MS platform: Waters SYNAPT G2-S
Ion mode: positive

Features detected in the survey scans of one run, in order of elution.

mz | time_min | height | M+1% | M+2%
689.193 | 15.03 | 7.4e2 | - | -
220.991 | 15.03 | 6.7e2 | - | -
357.210 | 15.03 | 5.4e2 | - | -
614.174 | 15.03 | 4.5e2 | - | -
253.143 | 15.03 | 3.3e2 | - | -
332.952 | 15.03 | 3.3e2 | - | -
361.024 | 15.03 | 3.1e2 | - | -
189.135 | 15.09 | 1.1e3 | - | -
307.201 | 15.09 | 6.0e2 | - | -
200.129 | 15.09 | 5.0e2 | - | -
441.296 | 15.09 | 3.2e2 | - | -
787.596 | 15.09 | 2.4e2 | - | -
199.132 | 15.17 | 4.5e2 | - | -
239.147 | 15.17 | 3.6e2 | - | -
161.024 | 15.23 | 1.1e3 | - | -
245.027 | 15.23 | 8.7e2 | - | -
204.112 | 15.23 | 3.7e2 | - | -
259.282 | 15.23 | 2.8e2 | - | -
799.256 | 15.29 | 1.0e3 | - | -
800.243 | 15.29 | 9.9e2 | - | -
143.014 | 15.29 | 8.4e2 | - | -
144.982 | 15.29 | 7.7e2 | - | -
486.505 | 15.29 | 7.0e2 | - | -
750.522 | 15.29 | 4.3e2 | - | -
351.096 | 15.29 | 3.9e2 | - | -
284.048 | 15.29 | 3.6e2 | - | -
306.307 | 15.29 | 3.2e2 | - | -
163.075 | 15.29 | 3.2e2 | - | -
240.001 | 15.29 | 2.7e2 | - | -
375.998 | 15.29 | 2.5e2 | - | -
358.252 | 15.37 | 5.5e2 | - | -
473.320 | 15.37 | 4.5e2 | - | -
326.375 | 15.37 | 3.9e2 | - | -
178.122 | 15.37 | 2.4e2 | - | -
270.978 | 15.43 | 4.9e2 | - | -
195.112 | 15.50 | 5.7e2 | - | -
325.987 | 15.50 | 4.9e2 | - | -
830.686 | 15.50 | 3.4e2 | - | -
196.882 | 15.50 | 3.2e2 | - | -
600.466 | 15.50 | 3.2e2 | - | -
194.887 | 15.56 | 1.1e3 | - | -
766.689 | 15.56 | 8.4e2 | 46 | -
780.703 | 15.56 | 8.4e2 | - | -
105.954 | 15.56 | 8.3e2 | - | -
787.612 | 15.56 | 7.5e2 | - | -
224.129 | 15.56 | 7.5e2 | - | -
223.028 | 15.56 | 6.4e2 | - | -
418.035 | 15.56 | 5.8e2 | - | -
354.284 | 15.56 | 4.7e2 | - | -
153.860 | 15.56 | 3.6e2 | - | -
813.636 | 15.64 | 1.1e3 | 56 | -
722.501 | 15.64 | 8.8e2 | - | -
429.241 | 15.64 | 8.3e2 | - | -
250.941 | 15.64 | 6.9e2 | - | -
192.981 | 15.64 | 6.8e2 | - | -
235.914 | 15.64 | 6.0e2 | - | -
839.651 | 15.64 | 5.7e2 | - | -
740.675 | 15.64 | 4.9e2 | - | -
776.620 | 15.64 | 4.7e2 | - | -
151.862 | 15.64 | 4.3e2 | - | -
268.994 | 15.64 | 4.3e2 | - | -
788.625 | 15.64 | 4.2e2 | - | -
175.133 | 15.64 | 3.7e2 | - | -
430.089 | 15.70 | 1.1e3 | - | -
807.720 | 15.70 | 9.3e2 | - | -
754.691 | 15.70 | 8.7e2 | - | -
211.913 | 15.70 | 8.7e2 | - | -
799.678 | 15.70 | 8.3e2 | - | -
781.709 | 15.70 | 8.3e2 | - | -
806.727 | 15.70 | 8.3e2 | - | -
328.964 | 15.70 | 8.1e2 | - | -
120.983 | 15.70 | 7.5e2 | - | -
806.708 | 15.70 | 6.9e2 | - | -
144.983 | 15.70 | 6.7e2 | - | -
191.056 | 15.70 | 5.3e2 | - | -
309.219 | 15.70 | 4.9e2 | - | -
122.981 | 15.70 | 4.9e2 | - | -
599.501 | 15.70 | 4.5e2 | - | -
832.742 | 15.70 | 4.4e2 | - | -
170.118 | 15.70 | 3.9e2 | - | -
813.694 | 15.76 | 9.7e2 | 48 | -
790.636 | 15.76 | 8.2e2 | - | -
523.471 | 15.76 | 8.2e2 | - | -
787.671 | 15.76 | 8.1e2 | - | -
286.989 | 15.76 | 7.5e2 | - | -
265.020 | 15.76 | 7.0e2 | - | -
153.091 | 15.76 | 5.8e2 | - | -
208.033 | 15.76 | 5.6e2 | - | -
827.709 | 15.84 | 1.2e3 | - | -
192.888 | 15.84 | 1.2e3 | - | -
537.486 | 15.84 | 1.1e3 | - | -
818.655 | 15.84 | 1.0e3 | - | -
489.054 | 15.84 | 8.4e2 | - | -
783.712 | 15.84 | 8.0e2 | - | -
549.487 | 15.84 | 7.5e2 | - | -
825.694 | 15.84 | 7.3e2 | - | -
233.915 | 15.84 | 7.2e2 | - | -
210.991 | 15.84 | 6.5e2 | - | -
818.717 | 15.84 | 6.5e2 | - | -
839.708 | 15.84 | 6.0e2 | - | -
402.982 | 15.84 | 3.6e2 | - | -
563.501 | 15.84 | 3.3e2 | - | -
209.012 | 15.90 | 1.2e3 | - | -
815.709 | 15.90 | 1.2e3 | - | -
209.915 | 15.90 | 9.9e2 | - | -
267.998 | 15.90 | 8.6e2 | - | -
841.719 | 15.90 | 8.2e2 | - | -
269.977 | 15.90 | 6.5e2 | - | -
252.941 | 15.90 | 6.0e2 | - | -
270.975 | 15.90 | 5.7e2 | - | -
577.517 | 15.98 | 1.0e3 | 55 | -
210.158 | 15.98 | 8.6e2 | - | -
603.534 | 15.98 | 8.2e2 | - | -
223.064 | 15.98 | 8.0e2 | - | -
191.001 | 15.98 | 5.8e2 | - | -
577.125 | 15.98 | 5.2e2 | - | -
829.718 | 16.04 | 1.2e3 | 78 | -
400.984 | 16.04 | 1.2e3 | 38 | -
668.616 | 16.04 | 5.6e2 | - | -
284.025 | 16.04 | 5.1e2 | - | -
601.516 | 16.04 | 5.0e2 | - | -
490.054 | 16.04 | 4.7e2 | - | -
179.036 | 16.04 | 4.5e2 | - | -
179.118 | 16.04 | 4.0e2 | - | -
291.995 | 16.11 | 1.1e3 | - | -
843.736 | 16.11 | 8.4e2 | 56 | -
431.086 | 16.11 | 7.8e2 | - | -
282.994 | 16.11 | 7.4e2 | - | -
579.532 | 16.11 | 6.7e2 | - | -
358.013 | 16.11 | 6.2e2 | - | -
737.635 | 16.11 | 5.2e2 | - | -
290.015 | 16.11 | 4.9e2 | - | -
301.005 | 16.11 | 4.7e2 | - | -
416.979 | 16.11 | 4.7e2 | - | -
792.708 | 16.11 | 4.3e2 | - | -
351.100 | 16.11 | 4.3e2 | - | -
788.613 | 16.11 | 4.1e2 | - | -
818.680 | 16.11 | 3.2e2 | - | -
164.107 | 16.17 | 4.1e2 | - | -
701.406 | 16.17 | 3.2e2 | - | -
308.025 | 16.23 | 6.1e2 | - | -
565.517 | 16.23 | 5.8e2 | - | -
222.084 | 16.23 | 5.6e2 | - | -
809.726 | 16.23 | 5.2e2 | - | -
372.102 | 16.23 | 3.5e2 | - | -
445.082 | 16.23 | 3.5e2 | - | -
252.197 | 16.31 | 6.1e2 | - | -
248.058 | 16.31 | 5.8e2 | - | -
111.092 | 16.31 | 4.2e2 | - | -
726.227 | 16.31 | 3.6e2 | - | -
227.200 | 16.31 | 3.3e2 | - | -
369.383 | 16.37 | 6.8e2 | - | -
413.265 | 16.37 | 6.6e2 | - | -
290.175 | 16.37 | 6.5e2 | - | -
556.445 | 16.37 | 6.3e2 | - | -
696.648 | 16.37 | 5.4e2 | 62 | -
457.271 | 16.37 | 5.2e2 | - | -
766.691 | 16.37 | 5.2e2 | - | -
668.628 | 16.37 | 3.8e2 | - | -
499.151 | 16.37 | 3.8e2 | - | -
686.551 | 16.37 | 3.5e2 | - | -
764.547 | 16.37 | 3.4e2 | - | -
170.137 | 16.45 | 8.1e2 | - | -
239.148 | 16.45 | 7.0e2 | - | -
837.760 | 16.45 | 5.2e2 | - | -
373.064 | 16.45 | 4.9e2 | - | -
174.091 | 16.45 | 4.0e2 | - | -
207.185 | 16.45 | 3.9e2 | - | -
311.267 | 16.45 | 3.6e2 | - | -
752.663 | 16.45 | 3.3e2 | - | -
299.044 | 16.51 | 4.7e2 | - | -
823.764 | 16.51 | 4.6e2 | - | -
792.674 | 16.51 | 3.4e2 | - | -
651.144 | 16.51 | 3.3e2 | - | -
759.576 | 16.51 | 2.9e2 | - | -
335.127 | 16.51 | 2.7e2 | - | -
237.079 | 16.59 | 8.3e2 | - | -
166.160 | 16.59 | 8.1e2 | - | -
764.533 | 16.59 | 5.8e2 | - | -
210.185 | 16.65 | 9.5e2 | - | -
226.144 | 16.65 | 8.8e2 | - | -
794.708 | 16.65 | 4.5e2 | - | -
765.219 | 16.65 | 3.9e2 | - | -
696.641 | 16.65 | 3.8e2 | - | -
325.212 | 16.65 | 3.7e2 | - | -
441.321 | 16.65 | 3.3e2 | - | -
182.118 | 16.65 | 3.1e2 | - | -
102.092 | 16.70 | 1.1e3 | - | -
371.101 | 16.70 | 9.0e2 | - | -
298.046 | 16.70 | 7.0e2 | - | -
505.105 | 16.70 | 6.5e2 | - | -
690.199 | 16.70 | 6.1e2 | - | -
665.453 | 16.70 | 5.2e2 | - | -
196.171 | 16.70 | 3.4e2 | - | -
831.686 | 16.78 | 6.1e2 | - | -
552.634 | 16.78 | 6.1e2 | - | -
327.962 | 16.78 | 5.7e2 | - | -
195.115 | 16.78 | 5.6e2 | - | -
252.195 | 16.78 | 4.4e2 | - | -
282.206 | 16.78 | 3.8e2 | - | -
